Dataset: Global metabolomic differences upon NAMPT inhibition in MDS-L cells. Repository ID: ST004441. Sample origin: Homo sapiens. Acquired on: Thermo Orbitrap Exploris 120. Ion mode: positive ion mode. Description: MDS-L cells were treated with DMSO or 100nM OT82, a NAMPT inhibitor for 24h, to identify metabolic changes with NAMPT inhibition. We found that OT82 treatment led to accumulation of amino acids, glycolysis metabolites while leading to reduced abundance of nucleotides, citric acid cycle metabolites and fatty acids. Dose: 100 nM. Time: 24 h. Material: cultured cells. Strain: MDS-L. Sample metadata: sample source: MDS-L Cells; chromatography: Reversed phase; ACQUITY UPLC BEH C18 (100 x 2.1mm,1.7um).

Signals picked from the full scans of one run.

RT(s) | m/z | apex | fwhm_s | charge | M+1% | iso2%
1 | 91.506 | 2.3e5 | 1 | - | - | -
2 | 219.473 | 3.6e4 | 2 | - | - | -
2 | 251.929 | 3.5e4 | 1 | - | - | -
2 | 126.972 | 2.9e5 | 2 | - | - | -
2 | 119.029 | 7.1e4 | 2 | - | - | -
2 | 111.530 | 5.1e4 | 4 | - | - | -
3 | 118.029 | 3.9e4 | 11 | - | - | -
3 | 119.536 | 3.0e4 | 6 | - | - | -
3 | 69.495 | 2.9e4 | 4 | - | - | -
3 | 99.011 | 3.4e5 | 6 | - | - | -
3 | 105.520 | 2.9e5 | 5 | - | - | -
3 | 259.894 | 1.4e5 | 6 | - | - | -
3 | 113.029 | 7.8e4 | 2 | - | - | -
3 | 193.989 | 5.7e4 | 4 | - | - | -
3 | 170.961 | 4.1e4 | 9 | - | - | -
3 | 184.097 | 3.2e4 | 3 | - | - | -
3 | 161.483 | 3.0e4 | 2 | - | - | -
3 | 200.000 | 1.8e5 | 6 | - | - | -
3 | 112.967 | 1.7e5 | 7 | - | - | -
3 | 116.524 | 1.3e5 | 2 | - | - | -
3 | 456.168 | 8.8e4 | 4 | - | - | -
3 | 177.980 | 7.6e4 | 5 | - | - | -
3 | 183.982 | 5.7e4 | 3 | - | - | -
3 | 213.946 | 5.5e4 | 2 | - | - | -
3 | 249.957 | 5.4e4 | 4 | - | - | -
3 | 163.984 | 5.2e4 | 6 | - | - | -
3 | 132.975 | 5.2e4 | 4 | - | - | -
3 | 67.996 | 5.0e4 | 4 | - | - | -
3 | 119.517 | 4.6e4 | 7 | - | - | -
3 | 155.967 | 3.8e4 | 7 | - | - | -
3 | 290.913 | 3.8e4 | 4 | - | - | -
3 | 78.499 | 3.8e4 | 8 | - | - | -
3 | 274.901 | 3.3e4 | 2 | - | - | -
3 | 195.993 | 4.1e5 | 7 | - | - | -
3 | 152.995 | 1.3e5 | 6 | - | - | -
3 | 86.006 | 1.3e5 | 3 | - | - | -
3 | 170.488 | 9.3e4 | 8 | - | - | -
3 | 181.996 | 9.2e4 | 5 | - | - | -
3 | 173.985 | 6.4e4 | 5 | - | - | -
3 | 87.506 | 6.3e4 | 3 | - | - | -
3 | 196.994 | 5.1e4 | 6 | - | - | -
3 | 246.862 | 4.3e4 | 5 | - | - | -
3 | 173.978 | 4.2e4 | 4 | - | - | -
3 | 118.943 | 4.1e4 | 4 | - | - | -
3 | 303.921 | 3.1e4 | 11 | - | - | -
3 | 221.985 | 2.9e4 | 6 | - | - | -
4 | 126.972 | 4.8e5 | 5 | - | - | -
4 | 144.982 | 3.9e5 | 6 | - | - | -
4 | 107.020 | 2.5e5 | 4 | - | - | -
4 | 183.986 | 1.4e5 | 6 | - | - | -
4 | 97.969 | 1.1e5 | 4 | - | - | -
4 | 271.917 | 8.2e4 | 5 | - | - | -
4 | 264.873 | 8.2e4 | 4 | - | - | -
4 | 117.530 | 6.5e4 | 5 | - | - | -
4 | 125.964 | 6.3e4 | 8 | - | - | -
4 | 247.943 | 5.8e4 | 6 | - | - | -
4 | 286.892 | 5.2e4 | 5 | - | - | -
4 | 191.001 | 5.1e4 | 6 | - | - | -
4 | 317.900 | 4.8e4 | 14 | - | - | -
4 | 168.999 | 4.8e4 | 5 | - | - | -
4 | 336.803 | 4.5e4 | 4 | - | - | -
4 | 106.022 | 4.2e4 | 2 | - | - | -
4 | 239.995 | 4.1e4 | 8 | - | - | -
4 | 125.530 | 4.1e4 | 6 | - | - | -
4 | 252.937 | 3.6e4 | 4 | - | - | -
4 | 249.939 | 3.5e4 | 4 | - | - | -
4 | 108.015 | 3.1e4 | 4 | - | - | -
4 | 139.963 | 4.9e5 | 2 | - | - | -
4 | 89.008 | 4.6e5 | 7 | - | - | -
4 | 90.007 | 3.8e5 | 5 | - | - | -
4 | 138.480 | 2.2e5 | 5 | - | - | -
4 | 157.974 | 2.2e5 | 4 | - | - | -
4 | 156.991 | 2.0e5 | 2 | - | - | -
4 | 90.005 | 1.9e5 | 4 | - | - | -
4 | 142.959 | 1.8e5 | 5 | - | - | -
4 | 114.964 | 1.7e5 | 5 | - | - | -
4 | 109.522 | 1.7e5 | 7 | - | - | -
4 | 119.029 | 1.6e5 | 5 | - | - | -
4 | 276.897 | 1.6e5 | 7 | - | - | -
4 | 105.016 | 1.5e5 | 3 | - | - | -
4 | 181.988 | 1.4e5 | 7 | - | - | -
4 | 101.011 | 1.3e5 | 5 | - | - | -
4 | 149.988 | 1.1e5 | 5 | - | - | -
4 | 200.996 | 9.8e4 | 6 | - | - | -
4 | 158.972 | 9.2e4 | 6 | - | - | -
4 | 77.500 | 6.3e4 | 6 | - | - | -
4 | 127.979 | 5.2e4 | 3 | - | - | -
4 | 170.985 | 4.3e4 | 3 | - | - | -
4 | 172.991 | 4.2e4 | 2 | - | - | -
4 | 221.994 | 4.1e4 | 6 | - | - | -
4 | 318.908 | 3.8e4 | 10 | - | - | -
4 | 252.400 | 3.8e4 | 2 | - | - | -
4 | 92.014 | 3.8e4 | 6 | - | - | -
4 | 66.491 | 3.7e4 | 2 | - | - | -
4 | 87.504 | 3.2e4 | 5 | - | - | -
4 | 248.901 | 3.2e4 | 6 | - | - | -
4 | 109.023 | 4.5e5 | 6 | - | - | -
4 | 180.990 | 4.3e5 | 5 | - | - | -
4 | 111.969 | 3.8e5 | 6 | - | - | -
4 | 305.899 | 2.2e5 | 5 | - | - | -
4 | 110.520 | 1.9e5 | 5 | - | - | -
4 | 140.962 | 1.8e5 | 7 | - | - | -
4 | 328.915 | 1.4e5 | 4 | - | - | -
4 | 155.974 | 1.3e5 | 6 | - | - | -
4 | 285.893 | 1.0e5 | 4 | - | - | -
4 | 188.000 | 9.7e4 | 6 | - | - | -
4 | 77.001 | 8.0e4 | 6 | - | - | -
4 | 160.970 | 7.4e4 | 4 | - | - | -
4 | 318.887 | 7.4e4 | 4 | - | - | -
4 | 101.020 | 6.9e4 | 4 | - | - | -
4 | 160.964 | 6.4e4 | 5 | - | - | -
4 | 201.991 | 5.8e4 | 5 | - | - | -
4 | 127.972 | 5.2e4 | 5 | - | - | -
4 | 138.995 | 4.6e4 | 2 | - | - | -
4 | 224.465 | 3.9e4 | 5 | - | - | -
4 | 122.964 | 3.5e4 | 7 | - | - | -
4 | 197.985 | 3.4e4 | 4 | - | - | -
4 | 233.470 | 3.3e4 | 2 | - | - | -
4 | 119.014 | 3.2e4 | 10 | - | - | -
4 | 272.902 | 2.9e4 | 4 | - | - | -
5 | 167.999 | 3.6e5 | 7 | - | - | -
5 | 282.910 | 1.6e5 | 7 | - | - | -
5 | 98.016 | 1.3e5 | 4 | - | - | -
5 | 172.006 | 1.3e5 | 6 | - | - | -
5 | 129.979 | 9.0e4 | 5 | - | - | -
5 | 290.887 | 6.6e4 | 5 | - | - | -
5 | 179.493 | 6.2e4 | 7 | - | - | -
5 | 197.001 | 3.8e4 | 6 | - | - | -
5 | 318.792 | 3.1e4 | 4 | - | - | -
5 | 277.905 | 3.1e4 | 3 | - | - | -
5 | 146.980 | 1.6e5 | 8 | - | - | -
5 | 107.518 | 1.2e5 | 4 | - | - | -
5 | 155.994 | 1.0e5 | 5 | - | - | -
5 | 86.506 | 9.4e4 | 3 | - | - | -
5 | 78.500 | 8.7e4 | 3 | - | - | -
5 | 138.980 | 8.2e4 | 6 | - | - | -
5 | 91.009 | 7.6e4 | 12 | - | - | -
5 | 289.889 | 5.4e4 | 6 | - | - | -
5 | 96.011 | 3.6e4 | 2 | - | - | -
5 | 116.524 | 1.3e5 | 3 | - | - | -
5 | 113.030 | 6.8e4 | 2 | - | - | -
5 | 87.506 | 6.6e4 | 4 | - | - | -
5 | 100.932 | 5.9e4 | 4 | - | - | -
5 | 72.937 | 5.0e4 | 4 | - | - | -
5 | 277.860 | 4.9e4 | 4 | - | - | -
5 | 143.963 | 3.4e4 | 5 | - | - | -
5 | 178.975 | 3.2e4 | 6 | - | - | -
5 | 110.519 | 1.3e5 | 5 | - | - | -
5 | 88.004 | 1.0e5 | 18 | - | - | -
5 | 224.989 | 6.7e4 | 16 | - | - | -
5 | 249.593 | 4.2e4 | 6 | - | - | -
5 | 109.524 | 3.8e4 | 7 | - | - | -
5 | 153.993 | 3.7e4 | 4 | - | - | -
5 | 129.018 | 3.4e4 | 6 | - | - | -
5 | 94.546 | 3.0e4 | 14 | - | - | -
5 | 163.133 | 3.0e4 | 32 | - | - | -
6 | 115.964 | 4.1e5 | 7 | - | - | -
6 | 101.012 | 1.3e5 | 8 | - | - | -
6 | 141.995 | 4.9e4 | 6 | - | - | -
6 | 297.242 | 3.5e4 | 19 | - | - | -
6 | 91.506 | 2.4e5 | 1 | - | - | -
6 | 80.050 | 3.1e4 | 7 | - | - | -
6 | 112.520 | 7.2e4 | 2 | - | - | -
6 | 235.960 | 6.3e4 | 8 | - | - | -
6 | 226.975 | 3.3e4 | 1 | - | - | -
6 | 74.032 | 4.2e4 | 2 | - | - | -
6 | 97.992 | 3.1e4 | 28 | - | - | -
7 | 165.983 | 1.2e5 | 11 | - | - | -
7 | 256.263 | 3.1e4 | 14 | - | - | -
7 | 278.897 | 2.9e4 | 3 | - | - | -
7 | 161.970 | 1.8e5 | 11 | - | - | -
7 | 92.006 | 2.9e4 | 4 | - | - | -
7 | 92.522 | 5.2e4 | 4 | - | - | -
8 | 119.528 | 1.6e5 | 3 | - | - | -
8 | 119.029 | 6.8e4 | 4 | - | - | -
8 | 120.030 | 2.9e4 | 5 | - | - | -
9 | 87.506 | 3.6e4 | 6 | - | - | -
9 | 86.060 | 3.3e4 | 26 | - | - | -
9 | 156.066 | 3.6e4 | 12 | - | - | -
9 | 115.050 | 3.5e4 | 9 | - | - | -
9 | 92.006 | 3.0e4 | 9 | - | - | -
9 | 112.520 | 8.0e4 | 5 | - | - | -
9 | 152.071 | 3.3e4 | 8 | - | - | -
10 | 160.097 | 3.3e4 | 18 | - | - | -
10 | 131.534 | 3.1e4 | 8 | - | - | -
10 | 93.034 | 3.0e4 | 4 | - | - | -
10 | 115.964 | 2.9e5 | 3 | - | - | -
10 | 175.955 | 3.5e4 | 19 | - | - | -
10 | 173.081 | 2.9e4 | 6 | - | - | -
11 | 119.528 | 1.6e5 | 27 | - | - | -
11 | 187.959 | 3.2e4 | 4 | - | - | -
11 | 129.066 | 3.0e4 | 28 | - | - | -
12 | 181.996 | 4.6e4 | 7 | - | - | -
12 | 120.027 | 5.3e4 | 15 | - | - | -
12 | 119.029 | 5.7e4 | 3 | - | - | -
12 | 112.520 | 7.3e4 | 1 | - | - | -
12 | 97.534 | 4.0e4 | 4 | - | - | -
13 | 112.520 | 6.7e4 | 2 | - | - | -
14 | 175.942 | 3.3e4 | 17 | - | - | -
14 | 74.531 | 3.1e4 | 8 | - | - | -
